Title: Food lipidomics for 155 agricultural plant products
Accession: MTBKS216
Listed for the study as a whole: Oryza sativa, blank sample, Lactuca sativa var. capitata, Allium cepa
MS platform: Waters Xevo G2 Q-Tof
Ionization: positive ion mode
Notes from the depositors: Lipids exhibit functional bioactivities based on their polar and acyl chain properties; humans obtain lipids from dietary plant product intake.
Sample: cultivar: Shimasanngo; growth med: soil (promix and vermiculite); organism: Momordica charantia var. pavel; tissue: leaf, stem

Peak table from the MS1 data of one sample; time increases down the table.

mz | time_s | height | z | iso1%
523.3605 | 120 | 6.2e2 | - | -
392.2609 | 120 | 5.7e2 | - | -
262.2292 | 120 | 4.4e2 | - | -
144.9832 | 120 | 4.0e2 | - | -
1033.8278 | 120 | 1.1e3 | - | -
275.2575 | 120 | 7.8e2 | - | -
335.2415 | 120 | 7.7e2 | - | -
1084.5453 | 120 | 6.4e2 | - | -
243.2091 | 120 | 5.3e2 | - | -
371.2923 | 120 | 4.5e2 | - | -
1088.5454 | 121 | 1.0e3 | 3 | 99
599.4056 | 121 | 6.4e2 | - | -
392.2786 | 121 | 4.8e2 | - | -
690.5047 | 121 | 3.8e2 | - | -
1082.8800 | 121 | 1.1e3 | 3 | 232
1088.5688 | 121 | 6.0e2 | - | -
583.4139 | 121 | 5.4e2 | - | -
171.1487 | 122 | 7.4e2 | - | -
692.4434 | 122 | 6.8e2 | - | -
703.4741 | 122 | 6.0e2 | - | -
147.9285 | 122 | 5.7e2 | - | -
786.4898 | 122 | 4.8e2 | - | -
275.1576 | 122 | 4.5e2 | - | -
199.1702 | 122 | 4.5e2 | - | -
392.2715 | 122 | 3.8e2 | - | -
149.0277 | 122 | 4.7e2 | - | -
615.3996 | 122 | 3.6e2 | - | -
370.2940 | 123 | 8.1e2 | - | -
346.3290 | 123 | 6.6e2 | - | -
1003.5778 | 123 | 4.3e2 | - | -
702.4861 | 123 | 7.9e2 | - | -
149.0232 | 123 | 6.2e2 | - | -
617.4017 | 123 | 4.0e2 | - | -
842.5162 | 123 | 4.2e2 | - | -
617.4247 | 123 | 6.7e2 | - | -
128.1066 | 123 | 6.1e2 | - | -
523.3504 | 123 | 3.8e2 | - | -
1023.5819 | 123 | 3.6e2 | - | -
496.3432 | 124 | 1.2e3 | - | -
170.1289 | 124 | 7.7e2 | - | -
